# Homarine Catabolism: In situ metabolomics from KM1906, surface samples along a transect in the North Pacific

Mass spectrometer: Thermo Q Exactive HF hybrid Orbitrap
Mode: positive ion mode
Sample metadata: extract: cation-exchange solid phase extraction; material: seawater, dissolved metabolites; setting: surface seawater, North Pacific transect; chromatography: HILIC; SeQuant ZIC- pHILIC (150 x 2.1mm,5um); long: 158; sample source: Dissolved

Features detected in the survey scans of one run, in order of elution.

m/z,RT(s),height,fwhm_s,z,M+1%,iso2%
78.956,53,1.6e4,44,-,-,-
338.057,54,2.8e4,83,-,-,-
306.182,54,1.5e4,16,-,-,-
227.367,55,1.8e4,11,-,-,-
234.186,55,2.8e4,59,-,-,-
381.384,55,1.9e4,29,-,-,-
96.056,57,5.4e4,11,-,-,-
91.055,57,5.4e4,48,-,-,-
107.061,57,3.8e4,12,-,-,-
85.052,57,3.1e4,8,-,-,-
316.285,57,1.8e4,7,-,-,-
120.056,58,3.0e4,15,-,-,-
70.041,58,2.0e4,4,-,-,-
227.361,58,2.0e4,22,-,-,-
142.142,58,1.7e4,16,-,-,-
65.027,58,1.5e4,31,-,-,-
97.051,58,1.4e4,13,-,-,-
123.056,59,2.3e4,12,-,-,-
137.057,59,2.2e4,6,-,-,-
144.102,59,1.5e4,6,-,-,-
100.051,59,1.5e4,33,-,-,-
278.212,60,1.7e4,17,-,-,-
196.081,60,1.6e4,40,-,-,-
227.201,60,1.5e4,41,-,-,-
101.080,61,2.3e4,52,-,-,-
82.066,61,1.5e4,44,-,-,-
275.176,62,1.5e4,15,-,-,-
129.091,62,1.4e4,14,-,-,-
156.102,63,1.5e4,12,-,-,-
159.065,64,1.5e4,7,-,-,-
475.298,65,2.6e4,15,-,-,-
249.185,65,1.8e4,31,-,-,-
98.061,65,1.7e4,38,-,-,-
187.181,65,1.6e4,10,-,-,-
60.058,65,1.5e4,30,-,-,-
334.311,67,1.6e4,57,-,-,-
278.203,67,1.4e4,26,-,-,-
354.052,68,3.8e4,42,-,-,-
384.146,68,1.9e4,71,-,-,-
71.050,68,1.8e4,7,-,-,-
246.243,68,1.8e4,50,-,-,-
399.395,68,1.7e4,20,-,-,-
218.212,68,1.6e4,29,-,-,-
183.031,68,1.9e4,17,-,-,-
124.112,68,1.7e4,17,-,-,-
164.107,68,1.4e4,25,-,-,-
355.369,69,2.2e4,59,-,-,-
198.149,69,1.6e4,60,-,-,-
100.040,69,1.5e4,41,-,-,-
139.076,69,1.5e4,14,-,-,-
180.102,70,1.8e4,20,-,-,-
188.128,70,1.8e4,21,-,-,-
420.333,70,1.7e4,55,-,-,-
318.301,70,1.7e4,48,-,-,-
80.949,70,1.5e4,28,-,-,-
208.191,70,1.5e4,19,-,-,-
256.166,71,2.2e4,47,-,-,-
371.328,71,1.9e4,27,-,-,-
537.167,71,1.7e4,21,-,-,-
227.201,71,1.7e4,22,-,-,-
234.134,72,1.7e4,37,-,-,-
284.295,72,1.5e4,10,-,-,-
193.095,73,2.1e4,28,-,-,-
138.092,73,1.5e4,7,-,-,-
382.877,74,2.1e4,74,-,-,-
230.065,74,1.9e4,29,-,-,-
302.306,74,1.7e4,28,-,-,-
251.223,74,1.6e4,24,-,-,-
84.045,74,1.4e4,22,-,-,-
212.033,75,2.9e4,83,-,-,-
264.160,75,1.6e4,29,-,-,-
227.212,75,1.4e4,8,-,-,-
278.904,76,2.0e4,40,-,-,-
340.349,76,1.7e4,46,-,-,-
227.356,76,1.7e4,21,-,-,-
93.070,76,1.6e4,13,-,-,-
322.911,77,2.0e4,68,-,-,-
172.097,77,1.8e4,21,-,-,-
401.888,79,1.6e4,32,-,-,-
154.134,79,1.6e4,8,-,-,-
185.117,79,1.5e4,13,-,-,-
148.035,81,1.7e4,6,-,-,-
196.081,81,1.7e4,25,-,-,-
117.066,81,1.6e4,22,-,-,-
140.011,81,1.4e4,17,-,-,-
278.212,81,1.4e4,17,-,-,-
312.041,82,2.1e4,43,-,-,-
130.123,82,1.5e4,20,-,-,-
438.380,82,2.0e4,71,-,-,-
239.128,82,1.9e4,19,-,-,-
156.102,82,1.6e4,10,-,-,-
425.267,82,1.6e4,45,-,-,-
210.029,82,1.5e4,26,-,-,-
154.086,82,1.5e4,32,-,-,-
170.118,83,1.5e4,36,-,-,-
259.170,83,1.5e4,8,-,-,-
157.097,83,1.4e4,7,-,-,-
554.177,84,5.0e4,6,1,49,34
464.374,84,1.8e4,28,-,-,-
126.066,84,1.6e4,36,-,-,-
628.196,85,4.9e4,7,1,54,37
702.215,85,3.5e4,7,1,49,52
463.131,85,3.0e4,6,-,-,-
776.234,85,2.2e4,7,-,-,-
777.234,85,1.8e4,7,-,-,-
335.011,86,6.3e4,7,-,-,-
391.074,86,2.7e4,7,-,-,-
124.112,86,1.6e4,8,-,-,-
480.158,87,3.6e4,7,1,42,-
389.112,87,3.5e4,7,-,-,-
223.064,87,3.3e4,8,-,-,-
125.082,87,2.1e4,40,-,-,-
532.441,87,1.8e4,7,-,-,-
367.998,87,1.8e4,6,-,-,-
406.139,87,1.6e4,6,-,-,-
208.181,87,1.5e4,37,-,-,-
334.311,87,1.5e4,8,-,-,-
560.472,88,1.5e4,5,-,-,-
297.083,89,1.8e4,8,-,-,-
227.353,89,1.6e4,11,-,-,-
101.080,89,1.5e4,7,-,-,-
148.039,89,1.4e4,10,-,-,-
364.197,90,4.0e4,8,-,-,-
488.302,90,2.2e4,7,-,-,-
165.139,90,1.6e4,23,-,-,-
220.170,90,1.5e4,23,-,-,-
226.211,90,1.5e4,19,-,-,-
129.091,90,1.4e4,7,-,-,-
319.139,91,3.6e4,10,-,-,-
399.110,91,2.3e4,59,-,-,-
334.945,91,1.6e4,7,-,-,-
473.265,92,4.3e4,8,-,-,-
277.129,92,2.0e4,8,-,-,-
88.022,92,1.4e4,51,-,-,-
150.027,93,4.0e4,22,-,-,-
268.155,93,3.0e4,8,-,-,-
249.185,93,2.0e4,8,-,-,-
228.106,93,2.0e4,8,-,-,-
397.166,93,1.4e4,5,-,-,-
322.186,94,3.6e4,9,-,-,-
294.155,94,2.5e4,8,-,-,-
208.170,94,1.9e4,80,-,-,-
330.264,94,1.5e4,13,-,-,-
292.223,95,5.8e4,10,-,-,-
280.176,95,4.7e4,13,-,-,-
250.202,95,3.2e4,9,-,-,-
266.160,95,3.1e4,8,-,-,-
294.192,95,3.0e4,15,-,-,-
189.149,95,2.6e4,11,-,-,-
312.253,95,2.2e4,7,-,-,-
292.176,95,2.2e4,7,-,-,-
213.149,96,5.3e4,13,-,-,-
250.165,96,4.6e4,9,-,-,-
211.170,96,4.0e4,13,-,-,-
267.196,96,3.7e4,8,-,-,-
293.196,96,2.7e4,10,-,-,-
282.170,96,2.2e4,7,-,-,-
119.086,97,4.6e4,25,-,-,-
258.207,97,4.6e4,14,-,-,-
296.207,97,3.7e4,8,-,-,-
261.110,97,3.3e4,8,-,-,-
233.175,97,3.1e4,9,-,-,-
279.181,97,3.0e4,7,-,-,-
304.176,97,2.9e4,17,-,-,-
223.169,97,2.5e4,12,-,-,-
237.185,97,2.5e4,9,-,-,-
270.207,97,2.1e4,15,-,-,-
209.154,97,6.6e4,20,-,-,-
313.997,97,6.5e4,12,-,-,-
185.154,97,5.8e4,12,-,-,-
316.189,97,4.9e4,12,-,-,-
153.128,97,4.3e4,9,-,-,-
310.223,97,3.7e4,9,-,-,-
77.039,97,3.6e4,26,-,-,-
286.202,97,3.6e4,19,-,-,-
167.143,97,3.0e4,9,-,-,-
269.175,97,2.9e4,5,-,-,-
155.047,97,2.8e4,6,-,-,-
493.328,97,2.6e4,10,-,-,-
242.176,97,2.5e4,12,-,-,-
469.939,97,2.5e4,7,-,-,-
274.165,97,2.4e4,6,-,-,-
308.207,97,2.3e4,12,-,-,-
106.066,97,2.1e4,15,-,-,-
397.142,97,1.8e4,9,-,-,-
216.160,98,6.6e4,12,-,-,-
272.143,98,6.0e4,9,-,-,-
225.149,98,5.8e4,15,-,-,-
199.133,98,5.5e4,13,-,-,-
105.070,98,4.7e4,9,-,-,-
354.099,98,4.6e4,25,-,-,-
391.961,98,4.4e4,8,-,-,-
260.186,98,4.3e4,17,-,-,-
287.179,98,4.2e4,16,-,-,-
221.154,98,4.0e4,15,-,-,-
396.917,98,3.9e4,15,-,-,-
192.123,98,3.6e4,8,-,-,-
207.138,98,3.5e4,19,-,-,-
249.170,98,3.4e4,6,-,-,-
474.895,98,3.3e4,62,-,-,-
